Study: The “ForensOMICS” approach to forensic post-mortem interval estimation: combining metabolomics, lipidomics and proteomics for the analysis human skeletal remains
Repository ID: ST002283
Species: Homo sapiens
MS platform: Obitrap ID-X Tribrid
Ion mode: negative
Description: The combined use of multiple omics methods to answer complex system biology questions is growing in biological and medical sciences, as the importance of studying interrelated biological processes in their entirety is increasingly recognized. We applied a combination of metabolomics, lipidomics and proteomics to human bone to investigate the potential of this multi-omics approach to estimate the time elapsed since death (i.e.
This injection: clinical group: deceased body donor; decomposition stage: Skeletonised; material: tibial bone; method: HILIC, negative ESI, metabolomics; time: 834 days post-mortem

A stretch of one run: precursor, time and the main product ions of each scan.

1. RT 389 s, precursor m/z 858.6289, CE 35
[130.0864, 8]
[168.1130, 7]
[186.1234, 6]
[312.2637, 4]
[425.2743, 5]
[433.3771, 4]
[516.4507, 34]
[534.4615, 32]
[564.4719, 18]
[773.6127, 100]

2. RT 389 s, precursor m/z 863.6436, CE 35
[130.0864, 6]
[168.1133, 4]
[186.1237, 5]
[312.2637, 5]
[364.3559, 5]
[425.2737, 6]
[516.4514, 32]
[534.4618, 32]
[564.4727, 13]
[773.6132, 100]

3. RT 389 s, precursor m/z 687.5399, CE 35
[128.9409, 33]
[203.1365, 35]
[286.2721, 39]
[445.8028, 41]
[463.2861, 48]
[509.3285, 77]
[641.4213, 49]
[641.5028, 42]
[654.5364, 43]
[687.5413, 100]

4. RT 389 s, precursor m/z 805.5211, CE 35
[168.1130, 6]
[186.1235, 5]
[364.3564, 5]
[411.2588, 6]
[433.3770, 4]
[516.4509, 35]
[534.4615, 33]
[564.4721, 11]
[627.5180, 17]
[759.5979, 100]

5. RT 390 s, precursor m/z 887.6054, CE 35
[112.9849, 100]
[139.0062, 3]
[409.3593, 2]
[516.4512, 10]
[534.4609, 9]
[763.3102, 2]
[765.2138, 2]
[773.6134, 33]
[795.5972, 4]
[887.6072, 7]

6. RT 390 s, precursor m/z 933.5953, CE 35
[99.9251, 5]
[100.9329, 67]
[115.9200, 52]
[116.9279, 2]
[123.9754, 1]
[158.9746, 100]
[279.0796, 2]
[301.1550, 2]
[392.2019, 1]
[734.6138, 2]

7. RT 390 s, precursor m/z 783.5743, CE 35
[130.0865, 9]
[168.1130, 5]
[186.1237, 5]
[243.1700, 6]
[425.2745, 10]
[490.4354, 45]
[508.4460, 49]
[538.4567, 14]
[747.5970, 100]
[783.5737, 67]

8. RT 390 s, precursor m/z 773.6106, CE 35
[168.1131, 15]
[463.2864, 22]
[516.4510, 45]
[534.4618, 51]
[564.4724, 18]
[594.3810, 13]
[595.3831, 36]
[713.5573, 52]
[727.4801, 37]
[773.6132, 100]

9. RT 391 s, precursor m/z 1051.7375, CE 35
[191.9283, 41]
[201.9064, 39]
[205.0888, 44]
[359.1332, 45]
[477.7342, 53]
[495.2401, 57]
[510.9717, 48]
[623.2605, 49]
[900.3437, 51]
[917.6779, 100]

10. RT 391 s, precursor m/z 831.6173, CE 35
[173.8069, 8]
[186.1248, 12]
[542.4661, 36]
[546.4621, 10]
[560.4774, 34]
[587.7054, 10]
[590.4877, 15]
[641.3328, 10]
[785.6128, 100]
[787.2964, 9]

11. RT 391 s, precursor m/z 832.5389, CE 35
[215.9831, 10]
[397.0505, 10]
[490.4367, 31]
[508.4459, 52]
[538.4556, 17]
[652.9161, 10]
[654.3489, 13]
[747.5974, 100]
[786.4418, 11]
[786.6151, 44]

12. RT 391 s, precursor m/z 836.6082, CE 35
[180.8212, 5]
[203.8783, 5]
[283.1237, 5]
[356.1195, 5]
[516.4513, 21]
[534.4634, 23]
[564.4719, 8]
[700.5591, 11]
[773.6132, 76]
[836.6080, 100]

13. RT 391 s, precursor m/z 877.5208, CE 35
[146.9603, 46]
[174.9552, 100]
[374.0330, 34]
[446.1047, 35]
[587.4706, 29]
[617.7980, 33]
[699.5602, 68]
[741.6075, 56]
[773.6149, 82]
[831.6470, 41]

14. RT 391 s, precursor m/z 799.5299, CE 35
[96.9594, 100]
[139.8824, 45]
[162.0553, 53]
[163.8199, 48]
[175.9957, 51]
[190.7899, 62]
[190.9248, 56]
[225.2263, 63]
[283.3225, 67]
[359.2314, 57]

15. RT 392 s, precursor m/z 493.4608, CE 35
[89.0238, 18]
[162.8373, 15]
[225.1846, 24]
[270.7428, 17]
[364.2668, 18]
[375.8975, 21]
[471.1179, 19]
[486.0350, 22]
[493.4607, 100]

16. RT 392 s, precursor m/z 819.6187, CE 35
[130.0863, 6]
[168.1130, 6]
[186.1234, 5]
[364.3561, 4]
[425.2744, 6]
[433.3773, 4]
[516.4507, 38]
[534.4615, 35]
[564.4718, 16]
[773.6128, 100]

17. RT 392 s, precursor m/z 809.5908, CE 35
[130.0862, 10]
[168.1128, 9]
[186.1232, 6]
[425.2742, 9]
[433.3771, 6]
[516.4507, 52]
[534.4613, 48]
[564.4716, 14]
[773.6129, 100]
[809.5895, 73]

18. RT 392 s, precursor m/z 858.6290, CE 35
[130.0864, 5]
[168.1130, 8]
[186.1235, 6]
[312.2638, 3]
[364.3564, 4]
[425.2749, 6]
[516.4507, 33]
[534.4613, 39]
[564.4717, 21]
[773.6125, 100]

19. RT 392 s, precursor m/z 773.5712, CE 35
[168.0421, 16]
[186.1233, 5]
[462.2838, 7]
[463.2856, 10]
[516.4512, 20]
[534.4618, 19]
[564.4698, 10]
[595.3836, 14]
[713.5573, 100]
[727.4787, 12]

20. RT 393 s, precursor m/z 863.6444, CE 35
[112.9848, 4]
[130.0863, 8]
[168.1133, 5]
[364.3571, 5]
[425.2725, 4]
[433.3763, 5]
[516.4513, 35]
[534.4617, 35]
[564.4720, 16]
[773.6133, 100]

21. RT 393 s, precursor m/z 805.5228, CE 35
[130.0865, 4]
[168.1129, 5]
[298.2477, 4]
[411.2582, 7]
[516.4503, 24]
[534.4617, 16]
[564.4711, 11]
[627.5176, 50]
[685.5894, 4]
[759.6001, 100]

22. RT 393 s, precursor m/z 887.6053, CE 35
[112.9849, 100]
[139.0064, 8]
[417.0016, 4]
[516.4506, 9]
[534.4609, 7]
[564.4745, 7]
[614.0150, 4]
[773.6135, 37]
[795.5883, 4]
[887.6087, 7]

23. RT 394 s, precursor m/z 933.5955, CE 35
[99.9252, 3]
[100.9329, 71]
[111.9926, 1]
[115.9200, 63]
[116.9279, 2]
[139.9169, 1]
[158.9747, 100]
[241.1351, 2]
[321.2119, 2]
[322.7864, 2]

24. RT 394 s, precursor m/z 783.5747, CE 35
[130.0865, 8]
[168.1131, 7]
[186.1236, 6]
[338.3410, 5]
[425.2748, 7]
[490.4357, 43]
[508.4463, 42]
[538.4567, 15]
[747.5975, 100]
[783.5743, 78]

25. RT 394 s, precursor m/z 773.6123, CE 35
[168.0420, 20]
[462.2842, 3]
[463.2869, 7]
[516.4510, 6]
[534.4619, 8]
[564.4719, 5]
[595.3836, 8]
[713.5573, 100]
[727.4794, 10]
[773.6134, 17]

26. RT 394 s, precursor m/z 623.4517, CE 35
[196.8359, 32]
[208.0798, 25]
[224.8450, 27]
[253.1381, 31]
[323.0218, 29]
[381.3107, 51]
[501.3545, 33]
[502.3640, 30]
[515.4444, 46]
[577.4612, 100]

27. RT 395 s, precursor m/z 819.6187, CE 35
[130.0862, 7]
[168.1129, 7]
[186.1233, 5]
[364.3562, 4]
[425.2745, 7]
[433.3770, 4]
[516.4507, 41]
[534.4614, 40]
[564.4716, 17]
[773.6129, 100]

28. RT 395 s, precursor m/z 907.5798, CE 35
[100.9329, 71]
[115.9200, 45]
[140.8621, 7]
[158.9746, 100]
[200.9427, 8]
[202.8727, 8]
[291.7112, 9]
[490.8669, 8]
[541.8963, 9]
[730.4271, 10]

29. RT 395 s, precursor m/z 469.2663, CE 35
[150.9503, 2]
[248.0513, 2]
[267.3100, 1]
[286.0551, 7]
[325.3009, 1]
[333.0711, 4]
[423.1233, 2]
[469.2663, 100]

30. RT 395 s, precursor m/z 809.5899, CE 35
[130.0866, 9]
[168.1132, 7]
[186.1238, 6]
[425.2749, 9]
[433.3781, 5]
[516.4515, 52]
[534.4619, 44]
[564.4725, 16]
[773.6134, 100]
[809.5898, 71]

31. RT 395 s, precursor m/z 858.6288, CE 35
[130.0863, 6]
[168.1130, 8]
[186.1237, 9]
[364.3563, 6]
[425.2745, 7]
[516.4509, 50]
[534.4616, 46]
[564.4719, 23]
[773.6132, 100]
[794.5551, 5]

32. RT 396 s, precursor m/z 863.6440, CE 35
[142.9378, 6]
[391.4435, 7]
[425.1303, 9]
[449.0924, 9]
[516.4512, 29]
[534.4614, 37]
[564.4710, 13]
[599.2971, 9]
[659.5101, 10]
[773.6125, 100]

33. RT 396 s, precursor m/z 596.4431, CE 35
[159.9361, 36]
[186.9288, 37]
[331.3720, 37]
[402.4445, 34]
[405.3987, 42]
[421.9196, 34]
[550.4832, 56]
[575.8201, 36]
[582.6967, 36]
[596.4427, 100]

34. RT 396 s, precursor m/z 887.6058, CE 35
[112.9849, 100]
[200.2560, 7]
[226.7903, 7]
[288.2953, 8]
[308.8271, 7]
[335.3268, 8]
[336.1023, 8]
[352.1116, 9]
[516.4508, 9]
[773.6123, 31]

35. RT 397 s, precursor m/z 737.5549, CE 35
[100.9329, 16]
[115.9198, 9]
[158.9745, 15]
[226.9512, 4]
[450.1395, 4]
[636.3732, 4]
[679.5076, 8]
[707.5076, 100]
[722.5323, 28]
[737.5543, 84]

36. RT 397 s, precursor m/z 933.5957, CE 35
[94.0108, 2]
[99.9252, 6]
[100.9329, 75]
[115.9200, 54]
[136.0605, 3]
[158.9746, 100]
[301.8634, 4]

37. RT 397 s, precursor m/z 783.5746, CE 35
[168.1133, 11]
[407.3654, 9]
[490.4360, 43]
[508.4462, 34]
[538.4562, 11]
[707.5078, 26]
[722.5311, 9]
[737.5542, 20]
[747.5975, 100]
[783.5739, 78]

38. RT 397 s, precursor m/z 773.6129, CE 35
[100.9331, 3]
[168.0419, 20]
[462.2833, 7]
[463.2860, 14]
[516.4515, 4]
[534.4615, 6]
[595.3833, 18]
[713.5574, 100]
[727.4791, 12]
[773.6161, 3]

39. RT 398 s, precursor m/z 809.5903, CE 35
[130.0866, 7]
[168.1132, 8]
[364.3568, 5]
[425.2745, 7]
[433.3784, 5]
[516.4514, 41]
[534.4619, 38]
[564.4727, 13]
[773.6134, 100]
[809.5895, 69]

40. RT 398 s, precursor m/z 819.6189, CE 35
[130.0863, 5]
[168.1128, 4]
[186.1232, 4]
[516.4505, 13]
[517.4539, 23]
[534.4614, 11]
[535.4645, 23]
[564.4726, 6]
[565.4747, 14]
[774.6160, 100]

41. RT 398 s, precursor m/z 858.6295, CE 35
[130.0865, 7]
[425.2737, 10]
[458.7870, 7]
[516.4515, 30]
[534.4622, 35]
[564.4720, 29]
[645.7936, 9]
[773.6130, 100]
[776.5478, 13]
[794.5574, 13]

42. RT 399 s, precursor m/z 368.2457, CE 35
[99.9895, 17]
[146.0882, 16]
[156.9973, 17]
[183.0492, 29]
[186.0447, 15]
[199.0445, 28]
[224.0760, 59]
[238.0546, 21]
[296.0970, 72]
[324.0917, 100]

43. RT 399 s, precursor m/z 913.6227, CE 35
[117.8894, 29]
[139.0063, 100]
[152.0032, 34]
[174.9403, 51]
[212.9267, 38]
[238.0041, 40]
[244.7238, 44]
[440.9078, 50]
[514.9789, 46]
[867.5986, 65]

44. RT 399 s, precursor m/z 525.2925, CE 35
[114.9061, 1]
[115.0193, 1]
[124.0005, 1]
[187.8506, 1]
[242.2126, 1]
[272.0397, 3]
[298.9895, 1]
[318.9629, 1]
[438.9511, 1]
[525.2927, 100]

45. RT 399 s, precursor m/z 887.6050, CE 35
[112.9849, 100]
[122.1606, 9]
[162.9584, 11]
[183.0019, 12]
[269.1928, 13]
[379.8606, 13]
[493.4048, 14]
[526.0298, 17]
[648.2669, 14]
[819.4449, 17]

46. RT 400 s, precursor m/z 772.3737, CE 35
[100.9329, 22]
[115.9200, 12]
[158.9745, 39]
[299.9544, 8]
[317.8904, 8]
[375.2377, 9]
[462.2843, 81]
[594.3811, 100]
[726.4783, 87]
[754.5277, 10]

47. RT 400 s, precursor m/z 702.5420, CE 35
[115.1554, 8]
[152.9955, 10]
[229.7461, 8]
[247.2091, 8]
[290.6831, 8]
[321.1291, 8]
[325.6658, 8]
[359.1852, 8]
[664.6053, 10]
[702.5464, 100]

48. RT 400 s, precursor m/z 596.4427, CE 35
[109.1191, 28]
[156.8080, 30]
[157.9645, 28]
[251.8278, 33]
[407.1464, 35]
[478.0945, 31]
[596.4437, 100]

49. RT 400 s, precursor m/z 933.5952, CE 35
[100.9329, 66]
[115.9200, 55]
[158.9746, 100]
[203.9588, 7]
[288.9757, 6]
[391.6560, 6]
[536.0555, 7]
[584.3072, 7]
[605.6385, 6]
[922.1697, 6]

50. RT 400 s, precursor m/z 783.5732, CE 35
[490.4365, 43]
[490.8088, 23]
[508.4406, 27]
[543.3817, 24]
[599.4853, 25]
[622.4117, 27]
[707.5054, 36]
[737.5590, 27]
[747.5978, 59]
[783.5734, 100]

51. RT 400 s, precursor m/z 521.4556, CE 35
[76.0569, 5]
[112.9850, 40]
[180.1057, 5]
[180.9721, 8]
[183.0852, 5]
[248.9592, 14]
[250.8046, 5]
[295.2628, 100]
[316.8861, 7]
[316.9462, 10]

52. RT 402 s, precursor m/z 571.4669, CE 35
[216.0290, 43]
[267.0243, 34]
[393.2332, 90]
[478.2544, 44]
[513.8752, 43]
[518.3020, 41]
[525.3299, 100]
[551.0477, 42]

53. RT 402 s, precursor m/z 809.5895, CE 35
[130.0865, 8]
[168.1131, 9]
[186.1238, 7]
[425.2752, 6]
[433.3773, 6]
[516.4514, 43]
[534.4617, 42]
[564.4717, 16]
[773.6130, 100]
[809.5888, 64]

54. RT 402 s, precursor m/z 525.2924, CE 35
[173.4051, 3]
[272.0401, 3]
[525.2926, 100]

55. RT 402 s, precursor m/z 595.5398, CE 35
[104.8626, 47]
[112.9850, 44]
[168.8531, 44]
[200.0123, 42]
[254.9163, 45]
[298.7412, 45]
[300.2728, 43]
[539.4863, 46]
[549.5355, 100]
[583.3945, 45]

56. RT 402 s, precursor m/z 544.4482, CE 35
[84.9467, 6]
[122.8748, 6]
[125.0693, 6]
[184.0427, 8]
[375.2379, 14]
[391.2336, 9]
[431.9603, 6]
[462.2858, 7]
[480.2952, 83]
[498.3062, 100]

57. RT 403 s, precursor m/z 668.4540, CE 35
[82.9779, 8]
[98.8844, 8]
[100.9330, 100]
[108.0703, 8]
[110.8942, 8]
[115.9201, 39]
[158.9746, 82]
[375.9549, 9]
[529.7005, 8]
[637.1030, 10]

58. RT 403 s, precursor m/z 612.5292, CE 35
[173.1357, 38]
[175.0678, 39]
[283.8042, 43]
[340.7617, 47]
[375.2366, 47]
[422.9212, 35]
[480.2949, 100]
[536.7312, 41]
[539.1317, 38]

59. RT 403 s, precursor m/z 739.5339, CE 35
[95.0295, 57]
[114.0257, 56]
[115.9202, 72]
[132.9236, 73]
[259.1802, 95]
[293.1742, 97]
[401.9198, 85]
[424.1663, 91]
[477.4997, 100]

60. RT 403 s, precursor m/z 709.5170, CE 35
[100.9337, 93]
[112.9853, 10]
[115.9209, 51]
[158.9758, 100]
[217.2737, 5]
[275.2691, 5]
[568.1210, 5]
[648.7258, 5]
[663.6127, 10]

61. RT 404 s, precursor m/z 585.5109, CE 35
[85.9784, 61]
[129.0550, 53]
[139.0061, 100]
[197.9525, 58]
[232.7707, 50]
[530.9943, 63]

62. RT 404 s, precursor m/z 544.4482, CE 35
[105.1399, 53]
[155.9663, 54]
[216.2308, 52]
[500.3062, 100]

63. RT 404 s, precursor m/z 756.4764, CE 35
[236.2791, 6]
[253.2159, 65]
[255.2315, 42]
[309.3222, 5]
[333.0652, 7]
[688.4897, 100]
[700.2252, 7]
[710.4564, 7]
[710.7404, 5]
[756.4819, 9]

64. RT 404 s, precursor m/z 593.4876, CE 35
[75.9882, 31]
[84.0085, 99]
[102.8508, 32]
[115.9776, 29]
[277.1435, 66]
[344.7825, 28]
[378.9222, 30]
[525.2935, 36]
[547.4260, 100]
[574.9516, 27]

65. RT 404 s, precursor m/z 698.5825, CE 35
[107.9428, 89]
[118.1469, 82]
[173.1501, 90]
[180.0776, 100]
[577.7304, 96]
[624.4904, 85]

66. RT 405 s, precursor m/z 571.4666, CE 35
[101.8949, 48]
[159.9760, 51]
[243.2824, 46]
[391.2344, 65]
[393.2318, 100]
[508.2869, 50]
[525.3301, 97]

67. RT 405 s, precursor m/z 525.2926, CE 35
[165.9103, 1]
[178.8996, 1]
[272.0400, 2]
[474.7831, 1]
[525.2925, 100]

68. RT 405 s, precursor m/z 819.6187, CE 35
[168.1130, 4]
[364.3561, 3]
[425.2739, 5]
[516.4512, 21]
[530.4664, 9]
[534.4617, 23]
[548.4776, 7]
[564.4719, 14]
[578.4885, 4]
[773.6130, 100]

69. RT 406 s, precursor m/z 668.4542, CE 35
[100.9330, 92]
[115.9201, 43]
[158.9748, 100]
[275.8166, 3]
[306.9914, 3]

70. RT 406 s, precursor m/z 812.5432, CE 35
[121.8810, 32]
[131.1264, 30]
[133.8618, 33]
[171.7992, 32]
[172.1111, 35]
[205.8383, 33]
[438.8262, 36]
[774.6174, 100]
[812.5367, 59]

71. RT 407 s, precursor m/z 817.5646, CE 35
[89.0241, 23]
[91.9306, 21]
[103.9815, 22]
[112.9851, 100]
[133.1734, 33]
[158.9636, 32]
[221.9858, 49]
[225.2183, 41]
[226.7391, 38]

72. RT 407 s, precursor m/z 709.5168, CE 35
[87.0363, 5]
[91.0155, 6]
[100.9337, 100]
[112.9855, 9]
[115.9208, 61]
[158.9758, 98]
[195.7717, 5]
[524.4495, 5]
[663.6174, 24]

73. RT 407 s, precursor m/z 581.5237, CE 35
[183.8396, 33]
[253.2167, 100]
[535.4746, 85]
[535.5192, 98]

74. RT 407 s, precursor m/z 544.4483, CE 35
[136.9775, 4]
[184.0426, 6]
[190.0989, 4]
[375.2383, 7]
[426.8230, 4]
[462.2850, 5]
[480.2956, 55]
[498.3063, 100]
[544.4504, 6]

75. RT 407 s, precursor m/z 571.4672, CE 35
[74.9837, 30]
[97.0061, 30]
[134.9310, 32]
[238.8400, 29]
[329.7252, 31]
[391.2337, 54]
[392.2345, 33]
[393.2332, 100]
[494.5777, 30]
[525.3284, 68]

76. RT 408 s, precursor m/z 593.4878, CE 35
[84.0086, 90]
[169.9166, 45]
[169.9350, 39]
[221.1168, 38]
[298.2138, 38]
[330.7866, 43]
[458.7138, 39]
[508.4706, 49]
[537.7022, 45]
[547.4258, 100]

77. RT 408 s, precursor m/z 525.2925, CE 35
[139.1565, 3]
[173.8272, 3]
[502.6645, 3]
[525.2923, 100]

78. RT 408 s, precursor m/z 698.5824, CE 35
[110.0277, 70]
[157.8897, 93]
[157.8967, 84]
[158.9752, 100]
[178.0289, 69]
[185.1770, 68]
[446.5297, 80]
[529.2079, 83]
[586.0533, 85]

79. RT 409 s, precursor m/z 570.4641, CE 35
[97.0504, 15]
[159.0589, 16]
[225.2215, 15]
[270.8274, 16]
[271.2265, 27]
[322.0223, 14]
[391.2322, 47]
[392.2347, 100]
[524.3311, 82]
[570.4642, 24]

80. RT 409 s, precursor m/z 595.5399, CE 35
[84.9591, 92]
[168.9083, 83]
[187.0296, 82]
[205.1213, 99]
[217.8590, 87]
[246.8943, 81]
[267.8175, 79]
[277.0876, 100]
[323.3257, 81]
[545.8172, 93]

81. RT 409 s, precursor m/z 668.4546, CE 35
[86.9023, 13]
[100.9330, 100]
[112.9849, 15]
[115.9201, 51]
[136.1591, 14]
[148.9927, 14]
[158.9747, 95]
[274.7051, 15]
[548.3464, 18]
[618.0063, 12]

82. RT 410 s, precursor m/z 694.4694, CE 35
[81.0573, 5]
[90.8816, 5]
[100.9329, 100]
[115.9200, 51]
[158.9745, 97]
[227.2008, 5]
[373.4176, 5]
[488.3502, 5]
[630.5253, 6]
[648.5324, 6]

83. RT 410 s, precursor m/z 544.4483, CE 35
[90.0265, 5]
[93.9032, 6]
[184.0423, 11]
[375.2386, 5]
[383.3193, 5]
[391.2320, 9]
[462.2863, 7]
[480.2958, 76]
[498.3063, 100]
[544.4440, 9]

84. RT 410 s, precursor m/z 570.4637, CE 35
[77.9661, 17]
[221.1283, 21]
[265.7564, 19]
[289.3010, 22]
[480.2959, 28]
[526.3367, 100]

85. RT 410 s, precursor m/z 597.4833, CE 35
[312.2526, 20]
[348.9353, 16]
[472.1331, 16]
[504.4773, 39]
[529.3563, 16]
[552.4972, 100]

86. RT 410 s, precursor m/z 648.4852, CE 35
[112.9850, 58]
[457.7344, 4]
[469.4024, 5]
[480.2948, 7]
[481.4032, 9]
[560.4666, 6]
[567.2878, 4]
[602.4846, 100]
[612.3926, 10]
[648.4934, 8]

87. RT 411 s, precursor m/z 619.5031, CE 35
[84.0086, 100]
[92.9884, 38]
[409.4898, 46]
[483.2941, 60]
[503.7032, 42]
[534.4877, 73]
[567.6720, 47]
[573.3469, 80]
[573.5186, 73]
[598.1093, 42]

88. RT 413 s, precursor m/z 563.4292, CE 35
[122.0367, 1]
[139.0755, 2]
[167.0706, 1]
[515.4425, 1]
[517.4606, 100]
[517.5074, 1]
[563.4290, 6]

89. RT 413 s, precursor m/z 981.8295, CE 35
[253.2162, 100]
[275.7358, 28]
[281.2463, 39]
[368.2715, 31]
[390.8215, 28]
[535.4713, 94]
[586.8735, 30]
[591.7766, 29]
[636.0841, 28]
[826.2064, 29]

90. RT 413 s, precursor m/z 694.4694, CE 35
[100.9329, 77]
[115.9200, 52]
[152.9439, 3]
[158.9746, 100]
[173.1354, 2]
[271.9671, 2]
[280.8332, 3]
[354.4051, 2]
[648.5358, 6]

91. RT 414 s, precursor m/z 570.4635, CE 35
[114.8779, 10]
[150.9783, 10]
[273.2429, 10]
[374.2051, 11]
[391.2331, 38]
[392.2346, 100]
[467.1457, 10]
[480.2963, 18]
[524.3320, 63]
[570.4631, 27]

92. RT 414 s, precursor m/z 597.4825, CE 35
[76.9303, 54]
[118.1514, 38]
[130.0605, 40]
[142.8625, 40]
[291.8468, 40]
[529.1448, 45]
[552.4978, 100]

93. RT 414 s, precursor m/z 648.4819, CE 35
[112.9850, 82]
[269.2885, 6]
[309.3775, 6]
[314.8430, 6]
[354.0450, 6]
[469.4051, 8]
[480.2946, 16]
[481.4054, 11]
[602.4871, 100]
[612.3918, 13]

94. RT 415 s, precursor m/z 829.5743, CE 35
[116.9549, 31]
[200.9338, 42]
[330.0299, 40]
[344.2432, 43]
[351.7019, 43]
[365.3935, 44]
[613.0220, 41]
[769.5585, 100]
[792.1550, 36]
[795.8900, 45]

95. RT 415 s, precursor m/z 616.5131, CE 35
[167.8551, 2]
[198.1373, 2]
[375.2375, 16]
[462.2851, 8]
[480.2953, 100]
[480.3354, 3]
[552.3361, 4]
[554.3130, 8]
[570.3449, 79]
[570.5085, 14]

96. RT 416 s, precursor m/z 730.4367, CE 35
[100.9336, 8]
[416.0810, 8]
[448.2810, 8]
[462.2874, 32]
[463.2904, 74]
[552.3387, 25]
[553.3412, 72]
[594.3823, 9]
[595.3880, 52]
[685.4385, 100]

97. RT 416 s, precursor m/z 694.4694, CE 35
[100.9329, 100]
[115.9199, 38]
[158.9745, 91]
[258.7693, 10]
[358.2498, 11]
[395.6503, 12]
[633.3724, 10]

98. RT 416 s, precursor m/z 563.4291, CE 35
[100.9331, 11]
[134.9468, 6]
[139.0756, 17]
[158.9749, 6]
[193.1233, 6]
[389.6922, 7]
[473.5142, 7]
[495.3954, 7]
[517.4609, 100]
[563.4297, 31]

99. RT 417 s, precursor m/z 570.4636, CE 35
[231.1197, 11]
[390.1461, 9]
[391.2326, 49]
[392.2346, 100]
[480.2974, 13]
[524.3309, 70]

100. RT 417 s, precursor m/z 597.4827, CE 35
[176.1945, 23]
[205.9924, 23]
[311.3658, 24]
[392.7128, 29]
[407.1335, 27]
[552.4988, 100]

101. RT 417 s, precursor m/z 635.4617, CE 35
[98.9314, 70]
[99.0934, 81]
[136.1603, 90]
[223.0762, 71]
[241.9736, 74]
[267.1470, 88]
[278.9594, 80]
[313.1261, 77]
[635.4645, 100]

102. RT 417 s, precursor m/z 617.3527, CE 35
[375.2380, 10]
[376.2396, 10]
[463.2877, 15]
[465.0817, 6]
[480.2956, 27]
[481.2981, 100]
[553.3400, 6]
[555.3163, 8]
[557.4219, 7]
[571.3474, 84]

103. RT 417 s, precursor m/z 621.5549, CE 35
[93.7430, 17]
[132.3250, 14]
[147.2951, 26]
[147.3046, 31]
[147.3143, 53]
[147.3239, 23]
[147.3322, 17]
[173.4006, 26]
[173.4100, 65]
[575.4702, 100]

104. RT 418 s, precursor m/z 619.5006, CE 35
[86.0242, 3]
[286.8805, 1]
[483.2960, 2]
[484.4229, 5]
[508.4253, 1]
[537.4483, 4]
[555.4616, 2]
[572.4666, 3]
[573.3467, 2]
[573.4696, 100]

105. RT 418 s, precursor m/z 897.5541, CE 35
[112.9850, 100]
[134.8693, 41]
[141.9011, 44]
[170.0947, 58]
[210.9785, 57]
[312.7739, 62]
[405.4988, 59]
[547.6783, 61]
[715.8349, 70]
[761.4234, 83]

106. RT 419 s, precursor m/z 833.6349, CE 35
[130.0866, 9]
[186.1235, 7]
[351.0133, 5]
[378.3692, 6]
[530.4667, 31]
[548.4768, 19]
[578.4882, 10]
[655.5494, 6]
[787.4513, 10]
[787.6295, 100]

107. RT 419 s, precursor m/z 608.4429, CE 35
[128.8474, 3]
[196.7678, 3]
[279.2317, 5]
[280.2339, 3]
[287.2429, 3]
[397.8032, 3]
[430.1348, 3]
[467.8136, 3]
[562.4891, 9]
[608.4432, 100]

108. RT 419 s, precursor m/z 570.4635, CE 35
[103.1020, 14]
[119.0991, 15]
[126.1671, 13]
[174.9551, 20]
[247.7874, 14]
[325.2222, 15]
[391.2335, 39]
[392.2348, 100]
[417.2586, 13]
[524.3316, 54]

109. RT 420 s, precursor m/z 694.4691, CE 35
[100.9329, 81]
[115.9199, 60]
[154.1197, 14]
[158.9744, 100]
[246.9226, 15]
[270.7566, 17]
[342.0084, 17]
[456.4348, 21]
[648.5306, 22]

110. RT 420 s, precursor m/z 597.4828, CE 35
[117.9686, 15]
[227.8286, 15]
[273.0285, 17]
[280.2631, 15]
[317.1447, 16]
[369.7894, 15]
[370.8780, 19]
[552.4977, 100]
[568.7927, 16]
[589.5076, 16]

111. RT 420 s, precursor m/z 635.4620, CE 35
[82.8657, 100]
[83.9865, 96]
[189.0605, 91]
[205.1224, 89]

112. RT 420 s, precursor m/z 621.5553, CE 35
[118.1014, 40]
[139.1420, 37]
[362.2520, 39]
[507.3105, 51]
[524.8893, 39]
[542.0980, 41]
[575.4752, 100]
[575.5492, 84]

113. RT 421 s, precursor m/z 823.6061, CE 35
[130.0866, 10]
[269.2472, 10]
[378.3722, 10]
[518.1767, 9]
[530.4670, 49]
[548.4775, 40]
[578.4868, 12]
[777.5380, 12]
[787.6289, 100]
[823.5995, 77]

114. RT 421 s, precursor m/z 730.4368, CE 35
[94.0407, 8]
[158.9754, 11]
[460.8178, 9]
[462.2878, 32]
[463.2902, 50]
[552.3385, 25]
[553.3405, 93]
[595.3879, 57]
[679.7001, 8]
[685.4380, 100]

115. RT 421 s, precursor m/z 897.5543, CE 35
[236.9305, 74]
[239.8536, 77]
[254.9064, 82]
[286.6944, 94]
[307.1580, 76]
[345.4099, 81]
[372.1656, 85]
[383.4473, 82]
[469.4993, 100]
[832.7659, 100]

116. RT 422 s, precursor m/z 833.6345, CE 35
[530.4665, 14]
[531.4708, 28]
[548.4788, 13]
[549.4812, 23]
[566.9875, 6]
[578.4850, 5]
[579.4919, 13]
[787.6259, 5]
[788.4485, 8]
[788.6328, 100]

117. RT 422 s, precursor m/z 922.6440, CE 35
[136.1739, 9]
[141.1100, 9]
[161.0440, 12]
[302.9190, 12]
[310.9094, 12]
[546.2425, 15]
[552.5334, 28]
[635.3054, 16]
[866.8677, 15]
[876.6369, 100]

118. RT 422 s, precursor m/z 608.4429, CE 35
[148.0703, 12]
[274.3283, 12]
[279.2312, 24]
[280.2352, 17]
[298.0779, 11]
[480.0316, 11]
[521.0541, 11]
[531.0087, 12]
[562.4842, 23]
[608.4432, 100]
